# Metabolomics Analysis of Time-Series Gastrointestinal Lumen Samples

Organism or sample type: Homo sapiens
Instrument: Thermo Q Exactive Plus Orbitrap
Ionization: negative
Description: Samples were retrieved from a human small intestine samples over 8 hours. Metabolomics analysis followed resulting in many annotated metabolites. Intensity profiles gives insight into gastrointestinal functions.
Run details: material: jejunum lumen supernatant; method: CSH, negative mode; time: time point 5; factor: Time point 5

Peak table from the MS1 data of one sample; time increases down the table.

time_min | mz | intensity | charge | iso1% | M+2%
4.49 | 414.8857 | 1.4e5 | - | - | -
4.50 | 268.9002 | 1.2e5 | - | - | -
4.51 | 788.5430 | 3.8e5 | 1 | 44 | -
4.51 | 758.5407 | 2.2e5 | - | - | -
4.51 | 775.5304 | 1.8e5 | 1 | 27 | -
4.51 | 838.5579 | 1.7e5 | 1 | 63 | -
4.51 | 336.9087 | 1.3e5 | - | - | -
4.51 | 284.9893 | 1.1e5 | - | - | -
4.52 | 854.5585 | 1.1e5 | - | - | -
4.52 | 213.0214 | 1.4e5 | - | - | -
4.54 | 202.9860 | 2.3e5 | - | - | -
4.55 | 885.5481 | 1.5e5 | - | - | -
4.55 | 137.0258 | 1.4e5 | - | - | -
4.55 | 199.1692 | 1.3e5 | - | - | -
4.55 | 240.9445 | 9.2e4 | - | - | -
4.55 | 213.0149 | 7.1e4 | - | - | -
4.56 | 218.0052 | 1.0e5 | - | - | -
4.57 | 137.0259 | 2.0e5 | - | - | -
4.58 | 215.0808 | 8.7e4 | - | - | -
4.59 | 814.5582 | 5.1e5 | 1 | 44 | 11
4.60 | 135.0341 | 2.2e5 | - | - | -
4.62 | 268.9002 | 1.2e5 | - | - | -
4.62 | 865.5774 | 1.7e5 | - | - | -
4.62 | 824.5427 | 1.4e5 | - | - | -
4.62 | 242.9841 | 1.1e5 | - | - | -
4.63 | 861.5474 | 4.0e5 | 1 | 57 | -
4.63 | 236.9703 | 1.5e5 | - | - | -
4.63 | 440.2847 | 1.0e5 | - | - | -
4.64 | 864.5734 | 2.9e5 | - | - | -
4.66 | 156.9795 | 9.5e4 | - | - | -
4.66 | 353.3412 | 2.6e5 | 1 | 38 | -
4.66 | 212.0482 | 2.0e5 | - | - | -
4.66 | 115.9191 | 1.1e5 | - | - | -
4.66 | 215.0807 | 9.5e4 | - | - | -
4.66 | 240.9445 | 9.2e4 | - | - | -
4.66 | 218.9623 | 8.1e4 | - | - | -
4.67 | 213.0890 | 1.8e5 | - | - | -
4.67 | 116.9708 | 1.4e5 | - | - | -
4.68 | 447.2167 | 1.8e5 | - | - | -
4.68 | 396.9292 | 1.4e5 | - | - | -
4.69 | 483.3255 | 3.2e5 | - | - | -
4.69 | 775.5960 | 1.8e5 | - | - | -
4.69 | 209.0033 | 1.1e5 | - | - | -
4.69 | 213.1320 | 1.4e5 | - | - | -
4.69 | 215.0807 | 8.4e4 | - | - | -
4.70 | 213.0206 | 1.5e5 | - | - | -
4.70 | 209.9332 | 1.0e5 | - | - | -
4.71 | 826.5593 | 2.3e5 | 1 | 64 | -
4.71 | 159.9740 | 1.8e5 | - | - | -
4.71 | 212.0438 | 1.3e5 | - | - | -
4.71 | 287.9102 | 9.3e4 | - | - | -
4.72 | 174.9522 | 8.5e5 | - | - | -
4.72 | 262.0200 | 2.8e5 | - | - | -
4.73 | 604.4697 | 1.4e5 | - | - | -
4.73 | 297.1518 | 1.1e5 | - | - | -
4.73 | 470.2669 | 1.1e5 | - | - | -
4.74 | 846.6319 | 1.3e5 | - | - | -
4.75 | 344.9292 | 1.2e5 | - | - | -
4.75 | 126.9996 | 8.1e5 | - | - | -
4.75 | 116.9269 | 1.7e5 | - | - | -
4.75 | 732.5177 | 1.7e5 | - | - | -
4.75 | 276.9905 | 1.1e5 | - | - | -
4.76 | 212.9261 | 3.3e5 | - | - | -
4.76 | 211.2263 | 2.7e5 | - | - | -
4.76 | 137.0259 | 1.7e5 | - | - | -
4.78 | 211.0660 | 1.0e5 | - | - | -
4.78 | 750.5272 | 3.6e5 | 1 | 42 | 40
4.78 | 218.0052 | 1.5e5 | - | - | -
4.78 | 215.0810 | 1.1e5 | - | - | -
4.79 | 135.0341 | 3.1e5 | - | - | -
4.79 | 800.5431 | 1.6e5 | 1 | 38 | -
4.80 | 774.5720 | 1.6e5 | - | - | -
4.80 | 242.9843 | 1.1e5 | - | - | -
4.80 | 761.5797 | 5.1e5 | 1 | 50 | -
4.80 | 482.3316 | 3.5e5 | - | - | -
4.80 | 802.5580 | 2.3e5 | 1 | 72 | -
4.80 | 370.2427 | 1.9e5 | - | - | -
4.81 | 334.1053 | 1.1e5 | - | - | -
4.82 | 508.3476 | 2.4e5 | 1 | 24 | -
4.82 | 446.2223 | 1.2e5 | - | - | -
4.82 | 291.0064 | 1.6e5 | - | - | -
4.82 | 300.9110 | 1.1e5 | - | - | -
4.83 | 215.0033 | 3.6e5 | - | - | -
4.83 | 116.0238 | 1.2e5 | - | - | -
4.83 | 264.0154 | 1.1e5 | - | - | -
4.83 | 140.9843 | 1.0e5 | - | - | -
4.84 | 484.3286 | 1.5e5 | - | - | -
4.84 | 196.0237 | 1.4e5 | - | - | -
4.84 | 199.1692 | 1.2e5 | - | - | -
4.84 | 841.5763 | 1.1e5 | - | - | -
4.84 | 265.1467 | 1.0e5 | - | - | -
4.84 | 850.5577 | 3.2e5 | 1 | 48 | -
4.84 | 946.5769 | 2.0e5 | 1 | 33 | -
4.84 | 382.9138 | 1.2e5 | - | - | -
4.85 | 137.0259 | 2.1e5 | - | - | -
4.85 | 932.5621 | 1.2e5 | - | - | -
4.86 | 213.1324 | 1.6e5 | - | - | -
4.86 | 420.3217 | 1.2e5 | - | - | -
4.86 | 619.4595 | 1.1e5 | - | - | -
4.86 | 533.4199 | 1.9e5 | - | - | -
4.86 | 171.1376 | 1.8e5 | - | - | -
4.86 | 577.4128 | 1.7e5 | - | - | -
4.86 | 212.0429 | 1.2e5 | - | - | -
4.86 | 302.0874 | 1.2e5 | - | - | -
4.87 | 403.3054 | 1.4e5 | - | - | -
4.87 | 227.2005 | 1.4e5 | - | - | -
4.87 | 341.2682 | 1.2e5 | - | - | -
4.87 | 288.0297 | 1.1e5 | - | - | -
4.87 | 593.4406 | 6.9e4 | - | - | -
4.87 | 142.0394 | 6.8e4 | - | - | -
4.88 | 298.1289 | 4.0e5 | - | - | -
4.88 | 230.0479 | 3.1e5 | - | - | -
4.88 | 143.1061 | 2.9e5 | - | - | -
4.88 | 508.3743 | 2.2e5 | - | - | -
4.88 | 383.1735 | 1.4e5 | - | - | -
4.88 | 286.1104 | 1.4e5 | - | - | -
4.88 | 129.0904 | 1.3e5 | - | - | -
4.88 | 221.1534 | 1.3e5 | - | - | -
4.88 | 272.0950 | 1.3e5 | - | - | -
4.88 | 331.2660 | 7.2e5 | - | - | -
4.88 | 139.0054 | 6.7e5 | - | - | -
4.88 | 344.1342 | 4.4e5 | - | - | -
4.88 | 419.3183 | 3.6e5 | - | - | -
4.88 | 672.4135 | 3.1e5 | - | - | -
4.88 | 269.0874 | 2.6e5 | - | - | -
4.88 | 750.5270 | 2.4e5 | 1 | 65 | -
4.88 | 450.3132 | 2.3e5 | - | - | -
4.88 | 612.3920 | 1.6e5 | - | - | -
4.88 | 379.2671 | 1.5e5 | - | - | -
4.88 | 146.0232 | 1.2e5 | - | - | -
4.88 | 126.3434 | 1.1e5 | - | - | -
4.88 | 764.5428 | 6.9e4 | - | - | -
4.89 | 166.0314 | 3.3e5 | - | - | -
4.89 | 445.2199 | 3.2e5 | 1 | 38 | -
4.89 | 135.0342 | 2.5e5 | - | - | -
4.89 | 311.1676 | 2.2e5 | - | - | -
4.89 | 284.2666 | 2.1e5 | - | - | -
4.89 | 256.2352 | 1.9e5 | - | - | -
4.89 | 256.0819 | 1.7e5 | - | - | -
4.89 | 171.1012 | 1.5e5 | - | - | -
4.89 | 255.0716 | 1.3e5 | - | - | -
4.89 | 405.2666 | 1.3e5 | - | - | -
4.89 | 297.1520 | 1.2e5 | - | - | -
4.89 | 186.1124 | 1.1e5 | - | - | -
4.89 | 215.0808 | 9.0e4 | - | - | -
4.89 | 391.2720 | 7.0e4 | - | - | -
4.90 | 471.3826 | 1.5e5 | - | - | -
4.90 | 121.0278 | 1.5e5 | - | - | -
4.90 | 358.9448 | 1.1e5 | - | - | -
4.90 | 142.0187 | 4.1e5 | - | - | -
4.90 | 254.9599 | 2.1e5 | - | - | -
4.90 | 279.2318 | 1.3e5 | - | - | -
4.90 | 157.0854 | 1.2e5 | - | - | -
4.90 | 426.9320 | 1.1e5 | - | - | -
4.90 | 352.2118 | 1.1e5 | - | - | -
4.91 | 433.3337 | 7.0e5 | 1 | 33 | -
4.91 | 394.2616 | 3.4e5 | - | - | -
4.91 | 316.1029 | 2.7e5 | - | - | -
4.91 | 223.0189 | 2.5e5 | - | - | -
4.91 | 197.0473 | 2.1e5 | - | - | -
4.91 | 292.8904 | 1.8e5 | - | - | -
4.91 | 465.3240 | 1.7e5 | 1 | 31 | -
4.91 | 290.1749 | 1.3e5 | - | - | -
4.91 | 344.9290 | 1.2e5 | - | - | -
4.91 | 336.9084 | 1.2e5 | - | - | -
4.91 | 405.3024 | 1.1e5 | - | - | -
4.91 | 336.9629 | 1.1e5 | - | - | -
4.91 | 371.2354 | 1.0e5 | - | - | -
4.92 | 449.3108 | 6.6e5 | - | - | -
4.92 | 507.3737 | 6.1e5 | - | - | -
4.92 | 378.2747 | 5.0e5 | - | - | -
4.92 | 211.2259 | 3.5e5 | - | - | -
4.92 | 212.9262 | 3.5e5 | - | - | -
4.92 | 493.3577 | 2.0e5 | - | - | -
4.92 | 325.1831 | 2.0e5 | 1 | 22 | -
4.92 | 116.9708 | 1.7e5 | - | - | -
4.92 | 126.0908 | 1.1e5 | - | - | -
4.92 | 159.1011 | 1.1e5 | - | - | -
4.92 | 557.4558 | 2.1e5 | - | - | -
4.92 | 533.4036 | 1.1e5 | - | - | -
4.94 | 305.0221 | 2.7e5 | - | - | -
4.94 | 135.0340 | 2.3e5 | - | - | -
4.94 | 373.0091 | 1.6e5 | - | - | -
4.94 | 358.9937 | 1.1e5 | - | - | -
4.94 | 501.4145 | 1.1e5 | - | - | -
4.96 | 288.9077 | 2.2e5 | - | - | -
4.96 | 240.9445 | 1.0e5 | - | - | -
4.96 | 210.9302 | 4.4e5 | - | - | -
4.96 | 286.9108 | 3.9e5 | - | - | -
4.96 | 220.0190 | 2.1e5 | - | - | -
4.96 | 118.0282 | 1.7e5 | - | - | -
4.97 | 776.5428 | 1.7e5 | 1 | 72 | -
4.97 | 639.4281 | 1.2e5 | - | - | -
4.97 | 446.2215 | 7.9e4 | - | - | -
4.98 | 586.4590 | 4.6e5 | 1 | 35 | 37
4.98 | 156.9419 | 2.2e5 | - | - | -
4.98 | 370.2424 | 2.1e5 | - | - | -
4.98 | 439.2820 | 1.8e5 | - | - | -
4.98 | 648.3694 | 1.6e5 | - | - | -
4.98 | 828.5700 | 1.5e5 | - | - | -
